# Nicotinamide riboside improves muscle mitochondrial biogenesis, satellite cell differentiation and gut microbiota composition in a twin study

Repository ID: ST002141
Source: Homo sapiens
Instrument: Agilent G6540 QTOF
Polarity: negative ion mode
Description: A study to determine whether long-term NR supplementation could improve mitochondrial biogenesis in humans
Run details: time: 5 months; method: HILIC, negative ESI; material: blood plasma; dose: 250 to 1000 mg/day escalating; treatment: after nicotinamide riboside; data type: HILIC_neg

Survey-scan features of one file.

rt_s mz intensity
394 468.991 1.5e3
394 505.001 1.4e3
394 460.990 1.3e3
394 240.991 1.2e3
394 743.000 1.2e3
395 450.989 1.5e3
395 448.991 1.4e3
395 725.003 1.3e3
395 665.005 1.2e3
395 299.919 1.4e3
396 418.989 1.5e3
396 280.986 1.4e3
396 256.987 1.4e3
397 508.990 1.6e3
397 478.989 1.2e3
398 490.987 1.4e3
398 709.004 1.3e3
399 336.989 1.6e3
399 274.988 1.3e3
400 474.989 1.3e3
400 701.003 1.2e3
400 342.990 1.7e3
400 609.002 1.2e3
401 334.991 1.3e3
402 426.984 1.5e3
402 430.991 1.6e3
402 424.987 1.6e3
402 615.002 1.4e3
402 532.991 1.2e3
403 226.988 1.4e3
403 304.989 1.4e3
403 356.991 1.6e3
404 422.966 1.6e3
404 450.987 1.6e3
404 506.991 1.4e3
404 494.988 1.3e3
404 278.988 1.2e3
405 392.986 1.6e3
405 680.999 1.5e3
405 633.000 1.3e3
405 280.985 1.3e3
405 604.990 1.2e3
406 259.001 1.6e3
406 394.988 1.5e3
407 568.999 1.3e3
408 644.990 1.3e3
408 436.989 1.5e3
409 258.999 1.4e3
409 718.999 1.2e3
410 647.001 1.4e3
410 520.999 1.2e3
410 352.990 1.6e3
410 547.001 1.2e3
411 354.989 1.2e3
411 414.999 1.2e3
411 410.987 1.2e3
411 336.990 1.5e3
411 428.987 1.3e3
412 342.989 1.5e3
412 384.988 1.2e3
413 180.989 1.3e3
413 514.991 1.2e3
413 392.989 1.2e3
413 587.001 1.5e3
414 444.990 1.3e3
414 274.991 1.3e3
415 769.001 1.2e3
415 559.000 1.2e3
416 292.988 1.5e3
416 222.049 1.2e3
416 763.001 1.2e3
416 482.987 1.2e3
416 362.991 1.3e3
416 716.999 1.2e3
416 398.999 1.1e3
417 268.055 1.3e3
417 498.999 1.3e3
417 578.989 1.2e3
417 619.000 1.3e3
417 714.991 1.2e3
417 693.004 1.2e3
418 622.991 1.3e3
419 424.989 1.4e3
419 623.000 1.3e3
419 490.989 1.2e3
419 364.987 1.1e3
421 540.991 1.4e3
421 418.991 1.6e3
421 498.991 1.3e3
422 811.004 1.3e3
422 640.999 1.2e3
422 779.001 1.2e3
423 324.990 1.6e3
423 694.989 1.2e3
423 484.989 1.2e3
424 521.000 1.3e3
424 510.991 1.2e3
424 639.001 1.3e3
424 256.989 1.2e3
425 679.006 1.2e3
425 806.999 1.2e3
425 386.989 1.3e3
425 721.000 1.2e3
425 751.000 1.1e3
427 248.962 1.5e3
427 452.991 1.4e3
427 696.999 1.1e3
428 544.987 1.5e3
428 230.988 1.3e3
428 400.988 1.2e3
428 885.006 1.2e3
430 783.003 1.2e3
430 665.002 1.2e3
430 733.006 1.2e3
431 394.990 1.5e3
432 487.000 1.4e3
432 789.001 1.1e3
432 426.988 1.2e3
433 481.000 1.3e3
433 711.000 1.2e3
434 442.991 1.2e3
435 406.990 1.6e3
435 452.991 1.4e3
436 248.961 1.2e3
436 410.989 1.3e3
438 352.991 1.4e3
438 334.991 1.4e3
438 446.991 1.3e3
438 652.999 1.2e3
438 426.986 1.4e3
438 240.991 1.1e3
439 256.991 1.2e3
439 448.989 1.2e3
440 372.991 1.5e3
440 645.000 1.2e3
440 729.000 1.2e3
441 392.988 1.2e3
441 746.999 1.1e3
441 434.991 1.3e3
443 342.983 1.3e3
444 665.003 1.1e3
445 292.989 1.4e3
448 725.002 1.2e3
448 566.988 1.2e3
449 226.990 1.4e3
449 494.990 1.2e3
449 651.006 1.2e3
449 641.001 1.2e3
449 511.001 1.1e3
450 352.989 1.3e3
450 380.987 1.2e3
450 354.991 1.4e3
450 334.986 1.2e3
451 424.987 1.2e3
451 388.989 1.2e3
452 336.991 1.6e3
455 132.868 1.5e3
455 342.988 1.3e3
456 256.987 1.5e3
457 382.991 1.3e3
458 450.988 1.3e3
458 412.988 1.2e3
458 394.986 1.2e3
458 686.990 1.2e3
459 368.988 1.7e3
459 438.988 1.5e3
459 466.990 1.2e3
460 500.991 1.4e3
460 392.988 1.1e3
460 280.989 1.2e3
461 597.000 1.4e3
462 902.999 1.2e3
463 418.988 1.5e3
463 598.991 1.3e3
463 346.991 1.4e3
464 689.000 1.3e3
465 440.991 1.5e3
465 350.991 1.5e3
465 659.001 1.1e3
465 256.987 1.5e3
465 392.982 1.3e3
465 555.002 1.2e3
465 322.991 1.2e3
465 480.989 1.2e3
466 240.990 1.3e3
466 825.006 1.2e3
466 670.999 1.2e3
467 572.989 1.2e3
468 412.991 1.3e3
469 506.990 1.3e3
469 569.002 1.2e3
469 502.991 1.3e3
469 386.991 1.2e3
469 724.990 1.2e3
470 230.989 1.5e3
470 430.990 1.3e3
471 384.989 1.2e3
471 524.991 1.2e3
471 633.004 1.1e3
472 342.986 1.6e3
472 484.991 1.4e3
472 622.999 1.2e3
472 259.000 1.2e3
473 226.990 1.7e3
474 352.988 1.3e3
474 533.000 1.2e3
474 630.990 1.2e3
474 777.003 1.2e3
475 346.816 1.7e3
476 392.986 1.3e3
477 418.990 1.5e3
477 675.003 1.2e3
477 584.989 1.2e3
477 644.999 1.2e3
477 498.999 1.3e3
477 719.005 1.2e3
477 661.002 1.1e3
480 450.990 1.6e3
480 242.990 1.3e3
480 460.989 1.1e3
482 458.991 1.6e3
482 292.987 1.2e3
482 256.988 1.5e3
482 468.987 1.2e3
482 304.991 1.2e3
483 406.991 1.4e3
483 473.000 1.3e3
483 168.991 1.2e3
483 582.991 1.4e3
484 394.988 1.4e3
486 424.990 1.4e3
486 134.866 1.4e3
487 668.789 1.2e3
490 318.983 1.4e3
491 408.991 1.6e3
493 464.990 1.3e3
493 244.989 1.4e3
493 661.001 1.2e3
494 344.986 1.3e3
494 392.987 1.3e3
495 334.987 1.2e3
496 494.989 1.3e3
496 474.988 1.2e3
497 582.991 1.2e3
499 386.990 1.3e3
499 354.989 1.2e3
500 280.988 1.2e3
501 426.983 1.4e3
501 472.990 1.3e3
501 304.987 1.3e3
502 228.991 1.5e3
502 598.999 1.2e3
503 470.990 1.4e3
503 394.990 1.3e3
503 412.991 1.2e3
503 707.001 1.2e3
504 316.989 1.2e3
504 415.001 1.2e3
505 350.991 1.5e3
506 801.000 1.2e3
507 426.990 1.2e3
507 340.989 1.2e3
507 647.001 1.2e3
507 562.999 1.2e3
508 304.999 1.3e3
509 258.999 1.4e3
509 392.987 1.2e3
510 242.989 1.2e3
511 92.007 1.4e3
511 416.999 1.3e3
512 342.982 1.3e3
512 376.988 1.5e3
512 424.991 1.2e3
512 508.990 1.2e3
513 364.991 1.3e3
513 410.991 1.2e3
514 336.991 1.4e3
515 484.991 1.3e3
515 566.999 1.2e3
516 358.991 1.4e3
518 677.000 1.2e3
518 415.001 1.2e3
518 384.989 1.2e3
520 342.989 1.2e3
520 286.991 1.2e3
521 488.990 1.4e3
521 406.991 1.3e3
521 418.987 1.2e3
521 518.999 1.2e3
522 338.990 1.4e3
522 624.999 1.3e3
523 113.989 1.5e3
523 344.987 1.4e3
523 392.991 1.3e3
524 368.989 1.5e3
524 438.999 1.3e3
524 614.999 1.2e3
527 619.000 1.2e3
527 438.990 1.3e3
529 426.989 1.4e3
530 386.990 1.4e3
530 362.991 1.2e3
531 314.990 1.3e3
531 514.999 1.2e3
531 256.988 1.2e3
532 192.991 1.2e3
534 392.987 1.2e3
535 376.988 1.6e3
535 352.990 1.3e3
535 398.999 1.3e3
537 226.989 1.3e3
537 456.989 1.2e3
538 624.999 1.2e3
538 465.001 1.2e3
539 368.991 1.5e3
539 813.005 1.2e3
540 230.988 1.2e3
540 180.989 1.1e3
540 444.991 1.2e3
542 344.985 1.4e3
542 292.987 1.4e3
543 368.984 1.6e3
543 336.991 1.3e3
543 417.002 1.3e3
543 406.986 1.2e3
545 713.004 1.2e3
545 681.001 1.2e3
545 376.987 1.4e3
547 344.988 1.2e3
548 274.991 1.2e3
548 911.009 1.1e3
549 424.990 1.5e3
551 268.985 1.3e3
552 552.999 1.1e3
553 587.000 1.4e3
553 372.991 1.2e3
553 368.984 1.2e3
553 775.005 1.3e3
553 468.991 1.2e3
554 759.000 1.2e3
555 268.988 1.4e3
556 302.991 1.4e3
557 566.991 1.3e3
557 699.002 1.2e3
557 444.989 1.1e3
557 280.987 1.4e3
558 392.989 1.2e3
559 256.988 1.4e3
559 482.991 1.3e3
559 318.982 1.2e3
560 348.991 1.2e3
560 660.999 1.2e3
561 334.991 1.2e3
563 226.989 1.4e3
563 376.986 1.3e3
564 336.990 1.2e3
564 426.990 1.2e3
565 390.999 1.4e3
565 304.989 1.2e3
565 392.985 1.2e3
566 615.000 1.2e3
566 341.000 1.2e3
567 729.002 1.3e3
567 547.000 1.2e3
567 549.001 1.2e3
569 682.999 1.2e3
571 386.987 1.3e3
572 392.991 1.3e3
573 350.990 1.4e3
573 675.001 1.2e3
573 259.000 1.4e3
574 362.989 1.3e3
576 322.990 1.3e3
578 368.989 1.4e3
578 432.991 1.2e3
579 334.989 1.2e3
579 306.999 1.3e3
580 797.000 1.2e3
581 448.990 1.2e3
582 486.989 1.4e3
582 180.974 1.4e3
582 180.989 1.3e3
582 256.987 1.3e3
582 336.991 1.2e3
582 402.991 1.2e3
584 308.999 1.4e3
584 444.989 1.2e3
586 498.991 1.4e3
587 474.989 1.3e3
587 424.988 1.3e3
587 452.989 1.2e3
592 344.986 1.5e3
592 683.001 1.3e3
592 738.999 1.2e3
594 268.985 1.6e3
594 498.999 1.3e3
594 674.999 1.3e3
595 424.991 1.4e3
595 500.991 1.3e3
595 634.999 1.3e3
